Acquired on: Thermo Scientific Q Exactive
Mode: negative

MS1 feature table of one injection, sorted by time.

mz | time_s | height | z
613.541 | 162 | 8.3e4 | -
524.269 | 162 | 7.9e4 | -
284.420 | 162 | 7.4e4 | -
404.301 | 162 | 3.7e5 | 1
300.026 | 162 | 3.4e5 | -
456.169 | 162 | 3.4e5 | 1
389.076 | 162 | 3.1e5 | -
267.090 | 162 | 2.7e5 | -
431.337 | 162 | 2.4e5 | -
400.306 | 162 | 2.3e5 | -
373.099 | 162 | 1.8e5 | -
271.228 | 162 | 1.5e5 | -
393.525 | 162 | 1.4e5 | -
390.075 | 162 | 1.4e5 | -
375.048 | 162 | 1.1e5 | -
448.327 | 162 | 1.1e5 | -
467.244 | 162 | 1.0e5 | -
165.894 | 162 | 9.6e4 | -
421.308 | 163 | 3.7e5 | 1
597.367 | 163 | 2.8e5 | -
95.980 | 163 | 1.5e5 | -
523.150 | 163 | 1.4e5 | -
86.025 | 163 | 1.3e5 | -
524.145 | 163 | 1.2e5 | -
362.186 | 163 | 1.1e5 | -
77.453 | 163 | 5.2e4 | -
110.958 | 164 | 4.0e5 | -
358.304 | 164 | 3.7e5 | -
360.047 | 164 | 3.6e5 | -
361.044 | 164 | 2.4e5 | -
253.075 | 164 | 1.7e5 | -
497.126 | 164 | 1.3e5 | -
240.937 | 164 | 1.0e5 | -
237.149 | 164 | 5.4e4 | -
401.291 | 164 | 4.5e5 | 1
115.920 | 164 | 4.2e5 | -
146.966 | 164 | 2.8e5 | -
722.598 | 164 | 2.6e5 | -
192.049 | 164 | 1.8e5 | -
300.080 | 164 | 1.6e5 | -
393.527 | 164 | 1.2e5 | -
163.896 | 164 | 1.1e5 | -
333.091 | 165 | 2.7e5 | -
130.944 | 165 | 2.6e5 | -
92.050 | 165 | 1.9e5 | -
75.145 | 165 | 1.3e5 | -
393.026 | 165 | 1.2e5 | -
256.366 | 165 | 6.6e4 | -
226.025 | 165 | 3.9e5 | -
164.035 | 165 | 3.8e5 | -
116.928 | 165 | 3.6e5 | -
269.248 | 165 | 2.9e5 | -
415.306 | 165 | 1.5e5 | -
393.030 | 165 | 1.4e5 | -
436.244 | 165 | 1.4e5 | -
256.105 | 165 | 6.6e4 | -
112.015 | 165 | 6.3e4 | -
179.038 | 166 | 4.5e5 | -
418.600 | 166 | 4.0e5 | -
376.271 | 166 | 3.6e5 | -
243.053 | 166 | 3.0e5 | -
227.022 | 166 | 2.2e5 | -
215.015 | 166 | 2.0e5 | -
569.336 | 166 | 2.0e5 | -
100.737 | 166 | 1.9e5 | -
239.942 | 166 | 1.6e5 | -
250.002 | 166 | 1.5e5 | -
365.469 | 166 | 1.1e5 | -
114.019 | 166 | 5.1e4 | -
82.497 | 166 | 4.3e4 | -
101.024 | 166 | 3.8e5 | -
372.275 | 166 | 3.1e5 | -
479.126 | 166 | 2.5e5 | -
791.551 | 166 | 1.8e5 | -
512.267 | 166 | 1.6e5 | -
100.933 | 166 | 1.4e5 | -
74.989 | 166 | 1.0e5 | -
275.045 | 166 | 5.7e4 | -
94.083 | 166 | 4.8e4 | -
414.200 | 167 | 4.5e5 | -
222.923 | 167 | 4.0e5 | -
373.260 | 167 | 3.3e5 | -
412.342 | 167 | 1.9e5 | -
163.076 | 167 | 1.7e5 | -
452.173 | 167 | 1.2e5 | -
365.024 | 167 | 1.2e5 | -
352.322 | 167 | 1.1e5 | -
779.490 | 167 | 1.1e5 | -
132.082 | 167 | 4.8e4 | -
135.945 | 167 | 4.2e4 | -
407.256 | 167 | 2.8e5 | -
241.217 | 167 | 1.4e5 | -
751.460 | 167 | 1.4e5 | -
206.009 | 167 | 1.2e5 | -
405.313 | 167 | 1.2e5 | -
133.065 | 167 | 1.1e5 | -
377.274 | 167 | 9.9e4 | -
116.921 | 167 | 4.7e4 | -
77.934 | 167 | 4.7e4 | -
315.058 | 168 | 4.4e5 | -
91.022 | 168 | 3.6e5 | -
297.243 | 168 | 3.3e5 | -
199.134 | 168 | 3.1e5 | -
412.196 | 168 | 2.1e5 | -
429.194 | 168 | 1.8e5 | -
375.025 | 168 | 1.5e5 | -
316.057 | 168 | 1.3e5 | -
97.450 | 168 | 1.1e5 | -
173.118 | 168 | 9.0e4 | -
371.281 | 169 | 3.2e5 | -
771.505 | 169 | 2.5e5 | 1
493.123 | 169 | 2.2e5 | -
495.120 | 169 | 2.1e5 | -
459.332 | 169 | 1.6e5 | -
213.051 | 169 | 1.4e5 | -
156.001 | 169 | 1.3e5 | -
437.303 | 169 | 1.0e5 | -
299.050 | 169 | 8.4e4 | -
145.087 | 169 | 4.3e4 | -
743.473 | 169 | 3.7e5 | 1
333.228 | 169 | 3.0e5 | -
476.192 | 169 | 2.1e5 | 1
443.223 | 169 | 2.0e5 | -
511.219 | 169 | 1.9e5 | -
434.275 | 169 | 1.7e5 | -
470.242 | 169 | 1.7e5 | -
473.546 | 169 | 1.2e5 | -
409.254 | 169 | 1.1e5 | -
361.479 | 169 | 8.0e4 | -
213.150 | 169 | 8.0e4 | -
185.118 | 169 | 4.5e4 | -
202.051 | 170 | 4.3e5 | -
76.970 | 170 | 3.5e5 | -
461.348 | 170 | 3.1e5 | 1
457.186 | 170 | 2.4e5 | -
225.032 | 170 | 1.3e5 | -
210.931 | 170 | 1.1e5 | -
106.041 | 170 | 1.1e5 | -
149.060 | 170 | 1.0e5 | -
300.043 | 170 | 6.9e4 | -
472.886 | 170 | 6.2e4 | -
317.054 | 170 | 5.2e4 | -
150.056 | 170 | 4.4e4 | -
165.055 | 170 | 2.0e5 | -
118.030 | 170 | 2.0e5 | -
221.104 | 170 | 1.4e5 | -
385.046 | 170 | 8.7e4 | -
496.124 | 170 | 7.9e4 | -
119.025 | 170 | 7.7e4 | -
421.309 | 170 | 7.0e4 | -
585.509 | 170 | 5.8e4 | -
498.274 | 170 | 5.1e4 | -
208.934 | 171 | 3.6e5 | -
138.019 | 171 | 3.2e5 | -
421.155 | 171 | 1.6e5 | -
403.270 | 171 | 1.6e5 | 1
436.291 | 171 | 1.2e5 | -
136.015 | 171 | 1.0e5 | -
472.892 | 171 | 8.6e4 | -
127.003 | 171 | 7.4e4 | -
90.010 | 171 | 6.8e4 | -
352.213 | 171 | 6.6e4 | -
156.066 | 171 | 5.8e4 | -
281.248 | 171 | 5.7e4 | -
171.012 | 171 | 5.5e4 | -
489.170 | 171 | 5.5e4 | -
347.244 | 171 | 5.3e4 | -
119.034 | 171 | 5.0e4 | -
349.086 | 171 | 4.2e4 | -
417.591 | 171 | 4.4e5 | -
257.240 | 171 | 2.8e5 | -
373.295 | 171 | 1.9e5 | 1
132.045 | 171 | 1.8e5 | -
151.040 | 171 | 1.6e5 | -
409.273 | 171 | 1.3e5 | -
96.977 | 171 | 1.2e5 | -
467.102 | 171 | 1.1e5 | -
138.056 | 171 | 9.6e4 | -
459.202 | 171 | 9.5e4 | -
455.220 | 171 | 9.1e4 | -
423.152 | 171 | 8.4e4 | -
203.054 | 171 | 7.7e4 | -
192.030 | 171 | 7.6e4 | -
191.107 | 171 | 7.4e4 | -
250.981 | 171 | 7.1e4 | -
496.239 | 171 | 5.9e4 | -
269.088 | 171 | 5.8e4 | -
217.012 | 171 | 5.6e4 | -
156.998 | 171 | 5.6e4 | -
157.050 | 171 | 5.1e4 | -
411.269 | 171 | 5.0e4 | -
453.222 | 171 | 4.9e4 | -
121.004 | 171 | 4.5e4 | -
445.199 | 172 | 4.3e5 | 1
218.046 | 172 | 4.0e5 | -
167.037 | 172 | 2.0e5 | -
448.174 | 172 | 1.8e5 | -
146.061 | 172 | 1.3e5 | -
299.259 | 172 | 1.3e5 | -
196.025 | 172 | 1.0e5 | -
255.171 | 172 | 9.2e4 | -
445.187 | 172 | 9.1e4 | 1
465.104 | 172 | 8.4e4 | -
235.181 | 172 | 8.0e4 | -
166.014 | 172 | 7.8e4 | -
355.168 | 172 | 6.7e4 | -
209.067 | 172 | 6.3e4 | -
163.015 | 172 | 5.5e4 | -
103.040 | 172 | 5.4e4 | -
451.306 | 172 | 5.0e4 | -
99.926 | 172 | 4.9e4 | -
171.066 | 172 | 4.8e4 | -
334.231 | 172 | 4.8e4 | -
200.093 | 172 | 4.7e4 | -
155.071 | 172 | 4.4e4 | -
301.005 | 173 | 1.2e5 | -
385.178 | 173 | 1.1e5 | -
232.979 | 173 | 6.2e4 | -
213.015 | 173 | 6.1e4 | -
185.082 | 173 | 5.6e4 | -
255.009 | 173 | 5.3e4 | -
180.030 | 173 | 4.5e4 | -
131.071 | 173 | 4.2e4 | -
193.911 | 173 | 4.2e4 | -
389.532 | 173 | 3.4e5 | -
136.026 | 173 | 1.4e5 | 1
108.021 | 174 | 7.6e4 | -
183.066 | 174 | 6.1e4 | -
454.051 | 174 | 5.2e4 | -
177.996 | 174 | 4.9e4 | -
144.066 | 174 | 4.9e4 | -
211.046 | 174 | 4.2e4 | -
107.050 | 174 | 9.9e4 | -
122.024 | 174 | 6.6e4 | -
250.145 | 174 | 5.7e4 | -
405.286 | 174 | 5.6e4 | -
154.014 | 175 | 3.6e5 | -
129.092 | 175 | 3.3e5 | 1
150.009 | 175 | 8.3e4 | -
118.918 | 175 | 5.1e4 | -
157.040 | 175 | 4.9e4 | -
151.006 | 175 | 6.7e4 | -
165.107 | 176 | 6.5e4 | -
169.087 | 176 | 6.2e4 | -
110.025 | 176 | 4.6e4 | -
491.358 | 177 | 3.2e5 | 1
431.337 | 177 | 1.0e5 | 1
157.997 | 177 | 6.2e4 | -
223.037 | 177 | 5.5e4 | -
334.223 | 177 | 4.3e4 | -
241.039 | 178 | 4.3e5 | 1
137.986 | 178 | 1.3e5 | -
116.050 | 178 | 5.7e4 | -
155.082 | 179 | 7.6e4 | -
301.060 | 179 | 7.0e4 | -
242.038 | 179 | 5.7e4 | -
128.071 | 179 | 5.7e4 | -
100.004 | 179 | 4.8e4 | -
181.035 | 179 | 4.5e4 | -
217.062 | 179 | 1.1e5 | -
94.951 | 179 | 4.3e4 | -
87.009 | 180 | 9.9e4 | -
466.302 | 180 | 5.1e4 | -
512.268 | 180 | 5.3e4 | -
139.015 | 181 | 5.2e4 | -
514.284 | 182 | 2.1e5 | 1
219.106 | 182 | 9.8e4 | -
251.013 | 182 | 9.1e4 | 1
139.007 | 182 | 7.0e4 | -
95.010 | 182 | 4.2e4 | -
209.045 | 182 | 1.0e5 | -
171.102 | 182 | 1.0e5 | -
311.150 | 182 | 7.7e4 | 1
345.087 | 182 | 7.6e4 | -
885.549 | 184 | 8.8e4 | 1
158.125 | 185 | 2.4e5 | -
114.936 | 185 | 2.0e5 | -
206.082 | 185 | 9.9e4 | -
183.041 | 185 | 1.2e5 | -
248.080 | 185 | 1.1e5 | 2
156.045 | 185 | 5.3e4 | -
339.145 | 185 | 5.1e4 | -
192.066 | 185 | 4.7e4 | -
790.539 | 185 | 4.6e4 | 1
766.539 | 186 | 1.5e5 | 1
84.020 | 186 | 1.2e5 | -
136.891 | 186 | 6.8e4 | -
160.065 | 186 | 6.0e4 | -
762.508 | 186 | 5.4e4 | 1
738.507 | 186 | 4.4e4 | -
158.124 | 187 | 4.0e5 | 1
134.894 | 187 | 2.0e5 | -
108.045 | 187 | 6.9e4 | -
157.997 | 187 | 3.4e5 | -
242.176 | 187 | 1.6e5 | 1
166.051 | 187 | 1.1e5 | -
71.013 | 187 | 8.1e4 | -
92.025 | 188 | 1.2e5 | -
81.046 | 188 | 9.4e4 | -
868.606 | 188 | 8.9e4 | 1
840.575 | 188 | 8.0e4 | 1
117.056 | 188 | 6.0e4 | -
842.555 | 188 | 5.3e4 | 1
120.057 | 188 | 4.7e4 | -
171.056 | 188 | 4.3e4 | -
172.040 | 188 | 2.3e5 | 1
85.029 | 188 | 1.8e5 | -
137.024 | 188 | 1.8e5 | -
149.024 | 188 | 1.2e5 | -
241.073 | 188 | 8.9e4 | -
870.586 | 188 | 7.3e4 | 1
215.082 | 188 | 6.3e4 | -
94.951 | 188 | 6.0e4 | -
149.001 | 189 | 2.6e5 | -
224.165 | 189 | 1.9e5 | 1
93.034 | 189 | 1.6e5 | -
91.022 | 189 | 1.4e5 | -
239.032 | 189 | 1.1e5 | -
136.040 | 189 | 9.7e4 | -
167.020 | 189 | 6.7e4 | -
235.181 | 189 | 6.6e4 | -
222.052 | 189 | 5.4e4 | -
140.046 | 189 | 5.1e4 | -
242.007 | 189 | 4.9e4 | -
250.981 | 189 | 4.8e4 | -
197.093 | 189 | 4.3e4 | -
242.103 | 190 | 8.7e4 | -
170.082 | 190 | 4.4e4 | -
186.077 | 190 | 4.3e4 | -
161.035 | 190 | 4.2e4 | -
190.037 | 191 | 7.0e4 | -
95.010 | 191 | 6.4e4 | -
74.032 | 191 | 5.0e4 | -
105.989 | 192 | 2.9e5 | -
123.902 | 192 | 2.2e5 | -
96.977 | 192 | 1.5e5 | -
194.906 | 192 | 1.1e5 | -
125.899 | 192 | 6.4e4 | -
111.020 | 192 | 5.4e4 | -
125.900 | 192 | 9.9e4 | -
135.031 | 192 | 7.5e4 | -
278.000 | 193 | 1.7e5 | -
313.931 | 193 | 1.4e5 | 1
155.947 | 193 | 6.0e4 | -
221.030 | 193 | 5.3e4 | -
146.966 | 194 | 2.4e5 | -
156.991 | 194 | 6.0e4 | -
188.939 | 194 | 4.6e4 | -
196.994 | 195 | 3.5e5 | -
166.983 | 195 | 1.7e5 | -
135.045 | 195 | 8.3e4 | -
148.906 | 195 | 5.5e4 | -
99.006 | 195 | 2.7e5 | -
130.087 | 195 | 2.5e5 | 1
134.047 | 195 | 1.5e5 | -
232.979 | 195 | 1.3e5 | -
113.022 | 195 | 7.2e4 | -
254.961 | 195 | 6.8e4 | -
236.953 | 195 | 5.2e4 | -
162.960 | 195 | 5.0e4 | -
186.973 | 195 | 4.7e4 | -
167.065 | 195 | 4.2e4 | -
173.957 | 196 | 1.3e5 | 1
232.924 | 196 | 1.2e5 | -
181.009 | 196 | 1.1e5 | -
171.847 | 196 | 7.9e4 | -
147.946 | 196 | 5.5e4 | -
320.047 | 196 | 4.7e4 | -
165.894 | 197 | 8.9e4 | -
100.985 | 197 | 6.8e4 | -
116.934 | 197 | 3.2e5 | -
188.035 | 197 | 2.6e5 | -
163.896 | 197 | 9.5e4 | -
174.954 | 197 | 8.6e4 | -
94.951 | 197 | 6.5e4 | -
119.035 | 197 | 5.2e4 | -
108.996 | 198 | 2.6e5 | -
169.849 | 198 | 2.5e5 | -
167.851 | 198 | 1.8e5 | -
146.908 | 198 | 1.2e5 | -
204.970 | 198 | 6.6e4 | -
121.014 | 198 | 6.5e4 | -
310.902 | 198 | 4.3e4 | -
224.763 | 198 | 5.1e4 | -
194.940 | 199 | 6.7e4 | -
182.825 | 200 | 8.0e4 | -
78.896 | 200 | 4.9e4 | -
80.894 | 200 | 6.2e4 | -
222.765 | 200 | 6.2e4 | -
158.125 | 201 | 3.0e5 | -
332.859 | 201 | 1.9e5 | 1
296.929 | 201 | 1.6e5 | -
120.016 | 201 | 9.4e4 | -
71.013 | 201 | 5.2e4 | -
294.931 | 201 | 1.6e5 | -
80.893 | 202 | 6.1e4 | -
184.823 | 202 | 4.4e4 | -
255.881 | 203 | 5.7e4 | -
164.043 | 203 | 4.8e4 | -
180.827 | 203 | 4.4e4 | -
